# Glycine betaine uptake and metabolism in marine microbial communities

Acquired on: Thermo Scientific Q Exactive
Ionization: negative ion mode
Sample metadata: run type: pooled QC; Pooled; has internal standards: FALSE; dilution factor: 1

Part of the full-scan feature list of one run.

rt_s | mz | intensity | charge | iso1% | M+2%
5 | 116.9275 | 2.1e7 | - | - | -
5 | 80.9640 | 6.7e6 | - | - | -
5 | 107.0352 | 3.4e6 | - | - | -
5 | 83.0239 | 3.0e6 | - | - | -
5 | 96.9872 | 2.2e6 | - | - | -
5 | 145.0511 | 1.7e6 | - | - | -
5 | 86.0236 | 1.5e6 | - | - | -
5 | 68.0130 | 1.5e6 | - | - | -
5 | 82.0287 | 1.1e6 | - | - | -
5 | 131.0352 | 1.0e6 | - | - | -
5 | 122.0349 | 9.8e5 | - | - | -
5 | 136.0507 | 8.6e5 | - | - | -
5 | 73.0283 | 8.2e5 | - | - | -
5 | 98.0236 | 8.2e5 | - | - | -
5 | 157.0512 | 7.5e5 | - | - | -
7 | 135.9442 | 1.2e7 | - | - | -
7 | 85.9984 | 1.2e7 | - | - | -
7 | 61.9871 | 9.4e6 | - | - | -
7 | 137.9396 | 4.5e6 | - | - | -
7 | 88.0392 | 4.1e6 | - | - | -
8 | 114.9353 | 1.2e6 | - | - | -
9 | 212.0748 | 8.4e7 | 1 | 11 | 5
9 | 156.0117 | 6.9e6 | 1 | 6 | -
9 | 60.0080 | 4.0e6 | - | - | -
9 | 75.0076 | 2.0e6 | - | - | -
10 | 145.9827 | 2.0e6 | 1 | 6 | -
10 | 61.9960 | 1.0e6 | - | - | -
11 | 61.0170 | 9.4e5 | - | - | -
12 | 60.9958 | 6.6e6 | - | - | -
12 | 60.9837 | 1.3e6 | - | - | -
13 | 106.0400 | 1.0e7 | - | - | -
13 | 83.0239 | 3.1e6 | - | - | -
13 | 107.0352 | 2.5e6 | - | - | -
13 | 109.0397 | 2.1e6 | - | - | -
13 | 91.0290 | 1.4e6 | - | - | -
13 | 65.0133 | 1.4e6 | - | - | -
13 | 82.0399 | 1.1e6 | - | - | -
15 | 80.0106 | 2.6e6 | - | - | -
18 | 107.0352 | 4.0e6 | - | - | -
18 | 83.0239 | 3.8e6 | - | - | -
18 | 109.0397 | 2.5e6 | - | - | -
18 | 145.0511 | 2.0e6 | - | - | -
18 | 65.0134 | 1.9e6 | - | - | -
18 | 82.0399 | 1.8e6 | - | - | -
18 | 132.0558 | 1.5e6 | - | - | -
18 | 92.0243 | 1.2e6 | - | - | -
18 | 136.0507 | 1.0e6 | - | - | -
18 | 68.0130 | 1.0e6 | - | - | -
18 | 120.0557 | 9.7e5 | - | - | -
18 | 131.0353 | 8.7e5 | - | - | -
18 | 107.0434 | 8.5e5 | - | - | -
18 | 82.0287 | 7.9e5 | - | - | -
18 | 123.0554 | 7.9e5 | - | - | -
18 | 105.0447 | 7.9e5 | - | - | -
18 | 133.0510 | 7.5e5 | - | - | -
18 | 130.0401 | 7.3e5 | - | - | -
18 | 148.0507 | 7.3e5 | - | - | -
18 | 134.0351 | 7.2e5 | - | - | -
18 | 186.0781 | 6.9e5 | - | - | -
22 | 60.9830 | 1.4e6 | - | - | -
22 | 61.0021 | 8.1e5 | - | - | -
24 | 61.0005 | 1.4e6 | - | - | -
28 | 106.0400 | 6.8e6 | - | - | -
28 | 107.0353 | 1.3e6 | - | - | -
28 | 109.0397 | 1.0e6 | - | - | -
28 | 91.0291 | 8.9e5 | - | - | -
28 | 82.0399 | 7.5e5 | - | - | -
28 | 65.0134 | 7.5e5 | - | - | -
29 | 60.9879 | 7.1e6 | - | - | -
32 | 60.9831 | 1.5e6 | - | - | -
34 | 117.9277 | 1.2e6 | - | - | -
35 | 283.2646 | 9.8e5 | - | - | -
36 | 60.9830 | 1.4e6 | - | - | -
40 | 100.9845 | 1.7e6 | - | - | -
41 | 60.9829 | 1.3e6 | - | - | -
52 | 132.0559 | 7.9e5 | - | - | -
52 | 60.8697 | 7.2e5 | - | - | -
55 | 61.0012 | 1.3e6 | - | - | -
56 | 60.9831 | 1.2e6 | - | - | -
61 | 82.0399 | 7.5e5 | - | - | -
63 | 60.9957 | 5.7e6 | - | - | -
67 | 106.0400 | 8.5e6 | - | - | -
67 | 107.0353 | 3.0e6 | - | - | -
67 | 109.0397 | 1.6e6 | - | - | -
67 | 145.0511 | 1.2e6 | - | - | -
67 | 132.0558 | 1.0e6 | - | - | -
67 | 82.0399 | 8.6e5 | - | - | -
67 | 91.0291 | 8.4e5 | - | - | -
67 | 65.0134 | 7.8e5 | - | - | -
69 | 60.9829 | 1.3e6 | - | - | -
73 | 60.8697 | 7.2e5 | - | - | -
74 | 248.9735 | 2.9e7 | - | - | -
77 | 60.9831 | 1.5e6 | - | - | -
80 | 61.0003 | 1.5e6 | - | - | -
81 | 60.9958 | 6.6e6 | - | - | -
86 | 60.9832 | 1.4e6 | - | - | -
90 | 60.8697 | 8.1e5 | - | - | -
90 | 61.1145 | 7.8e5 | - | - | -
93 | 106.0400 | 5.9e6 | 1 | 5 | -
93 | 107.0353 | 1.6e6 | - | - | -
93 | 83.0240 | 1.6e6 | - | - | -
93 | 109.0397 | 1.0e6 | - | - | -
93 | 132.0558 | 8.2e5 | - | - | -
98 | 60.9837 | 1.3e6 | - | - | -
99 | 61.0006 | 1.4e6 | - | - | -
102 | 61.0013 | 8.1e5 | - | - | -
104 | 60.9829 | 1.4e6 | - | - | -
108 | 60.9880 | 6.3e6 | - | - | -
109 | 61.0004 | 1.4e6 | - | - | -
113 | 60.9838 | 7.5e5 | - | - | -
114 | 60.9829 | 1.3e6 | - | - | -
115 | 61.1145 | 8.6e5 | - | - | -
115 | 60.8696 | 8.2e5 | - | - | -
116 | 60.9958 | 6.3e6 | - | - | -
117 | 245.9360 | 1.1e6 | - | - | -
117 | 162.9817 | 9.8e5 | - | - | -
117 | 106.0400 | 7.5e6 | 1 | 4 | -
117 | 193.0900 | 2.1e6 | 1 | 9 | -
117 | 107.0352 | 1.9e6 | - | - | -
117 | 83.0239 | 1.6e6 | - | - | -
117 | 132.0558 | 8.9e5 | - | - | -
117 | 82.0399 | 8.1e5 | - | - | -
117 | 91.0291 | 7.5e5 | - | - | -
118 | 293.1762 | 1.2e6 | 1 | 28 | -
118 | 109.0397 | 9.8e5 | - | - | -
120 | 60.9880 | 6.3e6 | - | - | -
120 | 199.1700 | 1.1e6 | - | - | -
121 | 214.0707 | 3.0e6 | 1 | 12 | -
123 | 60.9832 | 1.2e6 | - | - | -
127 | 171.1384 | 2.1e6 | 1 | 15 | -
128 | 173.1177 | 9.2e5 | 1 | 16 | -
128 | 60.8696 | 7.5e5 | - | - | -
129 | 61.0005 | 1.4e6 | - | - | -
132 | 157.1227 | 1.2e7 | 1 | 10 | -
132 | 60.9957 | 6.9e6 | - | - | -
134 | 61.0009 | 1.2e6 | - | - | -
136 | 213.9636 | 7.8e5 | - | - | -
136 | 170.0275 | 7.5e5 | - | - | -
137 | 60.9830 | 1.4e6 | - | - | -
138 | 207.0119 | 4.1e6 | 1 | 10 | 4
139 | 143.1069 | 5.7e6 | 1 | 8 | -
140 | 60.9833 | 1.3e6 | - | - | -
142 | 60.8696 | 7.2e5 | - | - | -
145 | 165.9632 | 8.1e5 | - | - | -
146 | 61.0005 | 1.4e6 | - | - | -
147 | 60.9958 | 6.1e6 | 1 | 4 | -
147 | 106.0400 | 5.7e6 | - | - | -
147 | 107.0353 | 1.3e6 | - | - | -
147 | 132.0557 | 8.8e5 | - | - | -
147 | 145.0862 | 7.7e5 | - | - | -
148 | 129.0912 | 2.9e6 | 1 | 9 | -
150 | 202.1235 | 9.6e5 | - | - | -
151 | 246.1138 | 8.0e6 | 1 | 15 | -
155 | 60.9879 | 6.2e6 | - | - | -
158 | 134.0061 | 1.7e6 | 1 | 10 | -
158 | 171.1021 | 7.1e5 | - | - | -
160 | 178.0538 | 2.3e6 | - | - | -
160 | 60.9830 | 1.4e6 | - | - | -
160 | 514.3248 | 1.4e6 | - | - | -
161 | 91.0210 | 1.6e7 | 1 | 3 | 3
161 | 115.0754 | 1.5e7 | 1 | 8 | -
161 | 451.3298 | 2.7e6 | 1 | 25 | -
161 | 131.0705 | 2.3e6 | - | - | -
161 | 173.1177 | 1.5e6 | - | - | -
161 | 74.9896 | 1.4e6 | - | - | -
161 | 513.3304 | 1.1e6 | - | - | -
161 | 92.0206 | 8.0e5 | - | - | -
162 | 225.1608 | 2.2e7 | 1 | 12 | -
162 | 237.1245 | 1.1e6 | 1 | 10 | -
162 | 249.9769 | 7.2e5 | - | - | -
163 | 101.0597 | 7.5e5 | - | - | -
164 | 116.9275 | 4.2e6 | - | - | -
164 | 61.9871 | 2.7e6 | - | - | -
165 | 60.9830 | 1.3e6 | - | - | -
169 | 60.9879 | 6.3e6 | - | - | -
170 | 60.9959 | 6.1e6 | - | - | -
170 | 83.0240 | 1.7e6 | - | - | -
171 | 61.0004 | 1.5e6 | - | - | -
174 | 106.0400 | 7.0e6 | 1 | 6 | -
174 | 83.0240 | 1.8e6 | - | - | -
174 | 107.0353 | 1.6e6 | - | - | -
174 | 109.0397 | 1.5e6 | - | - | -
174 | 91.0291 | 1.0e6 | - | - | -
174 | 145.0512 | 9.4e5 | - | - | -
174 | 132.0558 | 9.2e5 | - | - | -
177 | 60.9831 | 1.5e6 | - | - | -
178 | 107.0352 | 1.7e6 | - | - | -
178 | 132.0557 | 8.3e5 | - | - | -
178 | 124.9904 | 7.1e5 | - | - | -
181 | 166.0537 | 8.2e5 | - | - | -
182 | 337.9066 | 1.3e6 | - | - | -
183 | 60.0080 | 2.2e6 | - | - | -
185 | 60.9832 | 1.2e6 | - | - | -
191 | 60.9958 | 5.6e6 | - | - | -
192 | 60.9830 | 1.3e6 | - | - | -
192 | 60.8697 | 7.3e5 | - | - | -
198 | 60.9880 | 5.9e6 | - | - | -
201 | 60.9958 | 6.0e6 | - | - | -
201 | 106.0400 | 5.4e6 | 1 | 5 | -
201 | 60.9831 | 1.3e6 | - | - | -
201 | 109.0397 | 1.0e6 | - | - | -
206 | 107.0353 | 1.2e6 | - | - | -
207 | 61.0008 | 1.5e6 | - | - | -
209 | 129.0598 | 3.7e6 | 1 | 9 | -
213 | 60.8697 | 7.9e5 | - | - | -
216 | 106.0400 | 4.4e6 | - | - | -
216 | 61.0170 | 6.9e5 | - | - | -
219 | 61.9871 | 2.3e6 | - | - | -
221 | 60.9957 | 6.8e6 | - | - | -
226 | 106.0400 | 4.8e6 | - | - | -
226 | 83.0240 | 1.5e6 | - | - | -
226 | 107.0352 | 1.4e6 | - | - | -
226 | 109.0397 | 1.0e6 | - | - | -
226 | 60.8697 | 7.6e5 | - | - | -
226 | 82.0399 | 6.9e5 | - | - | -
230 | 60.8696 | 7.8e5 | - | - | -
232 | 60.9829 | 1.4e6 | - | - | -
234 | 61.0010 | 1.3e6 | - | - | -
234 | 135.9442 | 1.1e6 | - | - | -
235 | 75.0076 | 1.7e6 | - | - | -
238 | 60.8697 | 7.7e5 | - | - | -
240 | 60.9919 | 6.6e8 | 1 | 2 | -
240 | 60.0080 | 2.0e6 | 1 | 7 | -
242 | 61.0004 | 1.4e6 | - | - | -
243 | 156.0117 | 5.0e6 | - | - | -
243 | 80.9640 | 9.7e5 | - | - | -
243 | 82.9530 | 8.4e5 | - | - | -
247 | 61.9871 | 1.9e6 | - | - | -
247 | 60.8696 | 7.1e5 | - | - | -
248 | 106.0400 | 6.9e6 | 1 | 6 | -
248 | 107.0352 | 1.7e6 | - | - | -
248 | 82.0399 | 8.4e5 | - | - | -
248 | 132.0558 | 8.0e5 | - | - | -
249 | 83.0239 | 1.8e6 | - | - | -
249 | 109.0397 | 1.1e6 | - | - | -
249 | 91.0291 | 7.4e5 | - | - | -
252 | 60.9880 | 5.9e6 | - | - | -
252 | 60.9830 | 1.3e6 | - | - | -
253 | 114.0193 | 1.9e6 | - | - | -
254 | 115.0256 | 3.1e6 | - | - | -
254 | 61.0004 | 1.4e6 | - | - | -
255 | 116.9275 | 2.2e6 | - | - | -
258 | 60.9958 | 6.7e6 | - | - | -
268 | 106.0400 | 6.7e6 | - | - | -
268 | 107.0353 | 2.1e6 | - | - | -
268 | 132.0558 | 1.2e6 | - | - | -
268 | 145.0511 | 8.5e5 | - | - | -
268 | 91.0291 | 7.8e5 | - | - | -
268 | 60.8697 | 7.6e5 | - | - | -
273 | 60.9880 | 6.3e6 | - | - | -
273 | 126.9041 | 2.4e6 | - | - | -
275 | 61.9871 | 4.9e6 | - | - | -
278 | 60.9832 | 1.4e6 | - | - | -
282 | 61.0003 | 1.4e6 | - | - | -
284 | 60.0080 | 1.5e6 | - | - | -
285 | 61.9871 | 3.4e7 | - | - | -
286 | 60.9880 | 7.2e6 | - | - | -
286 | 209.9488 | 1.7e6 | 1 | 18 | 20
287 | 60.9830 | 1.5e6 | - | - | -
289 | 146.9651 | 2.1e6 | - | - | -
294 | 60.9832 | 1.4e6 | - | - | -
295 | 60.9958 | 6.7e6 | - | - | -
297 | 93.0002 | 1.3e6 | - | - | -
299 | 61.0014 | 1.0e6 | - | - | -
299 | 60.8696 | 7.1e5 | - | - | -
299 | 106.0400 | 4.3e6 | - | - | -
299 | 83.0239 | 1.4e6 | - | - | -
303 | 107.0353 | 9.9e5 | - | - | -
303 | 60.8696 | 7.8e5 | - | - | -
306 | 60.9829 | 1.4e6 | - | - | -
308 | 61.0016 | 1.3e6 | - | - | -
312 | 60.9828 | 1.3e6 | - | - | -
319 | 116.9275 | 1.6e6 | - | - | -
319 | 60.9831 | 1.5e6 | - | - | -
320 | 255.2332 | 1.3e6 | - | - | -
320 | 228.9319 | 8.1e5 | - | - | -
321 | 60.9958 | 6.5e6 | 1 | 3 | -
323 | 134.0463 | 7.1e5 | - | - | -
326 | 60.9831 | 1.3e6 | - | - | -
326 | 60.8696 | 8.7e5 | - | - | -
327 | 106.0400 | 6.7e6 | 1 | 6 | -
327 | 107.0353 | 2.0e6 | - | - | -
327 | 132.0558 | 1.3e6 | - | - | -
329 | 136.0404 | 3.8e6 | 1 | 7 | -
332 | 61.0007 | 1.4e6 | - | - | -
337 | 179.0869 | 2.3e6 | - | - | -
337 | 60.8696 | 8.5e5 | - | - | -
339 | 60.0080 | 2.1e6 | - | - | -
340 | 60.9958 | 7.1e6 | - | - | -
342 | 83.0240 | 2.2e6 | - | - | -
342 | 107.0353 | 1.6e6 | - | - | -
342 | 109.0397 | 1.3e6 | - | - | -
342 | 91.0291 | 8.3e5 | - | - | -
342 | 145.0511 | 6.9e5 | - | - | -
343 | 61.0010 | 1.4e6 | - | - | -
347 | 94.9796 | 2.5e6 | - | - | -
349 | 61.0003 | 1.4e6 | - | - | -
354 | 60.9958 | 6.9e6 | - | - | -
357 | 60.9829 | 1.4e6 | - | - | -
359 | 83.0239 | 3.4e6 | - | - | -
359 | 107.0352 | 2.4e6 | - | - | -
359 | 109.0397 | 2.1e6 | - | - | -
359 | 132.0558 | 1.3e6 | - | - | -
359 | 82.0399 | 1.2e6 | - | - | -
359 | 82.0287 | 9.6e5 | - | - | -
359 | 145.0511 | 9.1e5 | - | - | -
359 | 92.0243 | 9.0e5 | - | - | -
359 | 65.0133 | 8.0e5 | - | - | -
362 | 60.9831 | 1.2e6 | - | - | -
362 | 61.0005 | 1.2e6 | - | - | -
363 | 183.9739 | 8.4e5 | - | - | -
366 | 83.0239 | 1.8e6 | - | - | -
366 | 109.0397 | 1.2e6 | - | - | -
366 | 91.0291 | 7.4e5 | - | - | -
371 | 60.8696 | 7.0e5 | - | - | -
373 | 61.0009 | 1.3e6 | - | - | -
376 | 60.9832 | 1.3e6 | - | - | -
382 | 61.9871 | 2.9e6 | - | - | -
384 | 61.0012 | 1.2e6 | - | - | -
386 | 89.0233 | 9.8e5 | - | - | -
392 | 60.9830 | 1.2e6 | - | - | -
395 | 60.9833 | 1.1e6 | - | - | -
396 | 61.0005 | 1.4e6 | - | - | -
400 | 106.0400 | 7.8e6 | - | - | -
400 | 107.0353 | 2.1e6 | - | - | -
400 | 132.0558 | 1.2e6 | - | - | -
400 | 109.0397 | 1.1e6 | - | - | -
400 | 145.0511 | 8.6e5 | - | - | -
404 | 60.9958 | 6.0e6 | 1 | 3 | -
407 | 60.8697 | 7.0e5 | - | - | -
408 | 106.0400 | 9.1e6 | - | - | -
408 | 107.0353 | 2.1e6 | - | - | -
408 | 83.0240 | 1.9e6 | - | - | -
408 | 109.0397 | 1.5e6 | - | - | -
408 | 145.0511 | 9.9e5 | - | - | -
408 | 91.0291 | 9.1e5 | - | - | -
408 | 82.0399 | 8.9e5 | - | - | -
408 | 92.0243 | 8.6e5 | - | - | -
411 | 60.9879 | 6.8e6 | - | - | -
411 | 60.9829 | 1.5e6 | - | - | -
411 | 228.9319 | 7.2e5 | - | - | -
413 | 61.1145 | 8.3e5 | - | - | -
414 | 107.0352 | 1.8e6 | - | - | -
414 | 132.0558 | 1.1e6 | - | - | -
414 | 60.8697 | 7.1e5 | - | - | -
421 | 60.9830 | 1.5e6 | - | - | -
422 | 106.0400 | 9.8e6 | 1 | 5 | -
422 | 107.0352 | 3.1e6 | - | - | -
422 | 83.0239 | 2.5e6 | - | - | -
422 | 109.0397 | 2.1e6 | - | - | -
422 | 132.0558 | 1.7e6 | - | - | -
422 | 145.0512 | 1.5e6 | - | - | -
422 | 91.0291 | 1.4e6 | - | - | -
422 | 92.0243 | 7.9e5 | - | - | -
422 | 65.0134 | 7.9e5 | - | - | -
422 | 82.0287 | 7.6e5 | - | - | -
423 | 60.0080 | 2.0e6 | 1 | 9 | -
423 | 61.0004 | 1.5e6 | - | - | -
423 | 116.9275 | 1.3e6 | - | - | -
423 | 82.0399 | 7.0e5 | - | - | -
425 | 62.9961 | 7.8e6 | - | - | -
425 | 118.0400 | 9.3e5 | - | - | -
425 | 60.8696 | 8.4e5 | - | - | -
425 | 131.0354 | 8.3e5 | - | - | -
425 | 120.0557 | 7.1e5 | - | - | -
425 | 171.0669 | 6.9e5 | - | - | -
427 | 60.9958 | 6.9e6 | - | - | -
427 | 60.9830 | 1.3e6 | - | - | -
429 | 60.8697 | 7.6e5 | - | - | -
432 | 60.9831 | 1.4e6 | - | - | -
433 | 106.0400 | 7.7e6 | - | - | -
433 | 107.0353 | 2.3e6 | - | - | -
433 | 83.0240 | 1.6e6 | - | - | -
433 | 109.0397 | 1.3e6 | - | - | -
433 | 132.0558 | 1.2e6 | - | - | -
433 | 91.0291 | 1.1e6 | - | - | -
433 | 145.0511 | 8.8e5 | - | - | -
433 | 92.0242 | 7.7e5 | - | - | -
436 | 60.9842 | 7.7e5 | - | - | -
437 | 61.9871 | 2.3e6 | - | - | -
439 | 61.0005 | 1.3e6 | - | - | -
445 | 107.0353 | 1.4e6 | - | - | -
447 | 94.9795 | 1.1e6 | - | - | -
449 | 124.9904 | 6.0e6 | 1 | 3 | 11
452 | 60.9829 | 1.2e6 | - | - | -
456 | 106.0400 | 8.9e6 | 1 | 7 | -
456 | 107.0352 | 3.3e6 | - | - | -
456 | 132.0558 | 1.9e6 | - | - | -
456 | 145.0511 | 1.1e6 | - | - | -
456 | 131.0354 | 1.0e6 | - | - | -
456 | 130.0401 | 1.0e6 | - | - | -
456 | 118.0400 | 9.2e5 | - | - | -
456 | 91.0291 | 8.2e5 | - | - | -
456 | 120.0557 | 8.1e5 | - | - | -
456 | 121.0509 | 7.7e5 | - | - | -
456 | 171.0669 | 7.4e5 | - | - | -
456 | 157.0512 | 7.3e5 | - | - | -
458 | 60.8697 | 7.1e5 | - | - | -
463 | 106.0400 | 3.1e6 | - | - | -
463 | 109.0397 | 7.4e5 | - | - | -
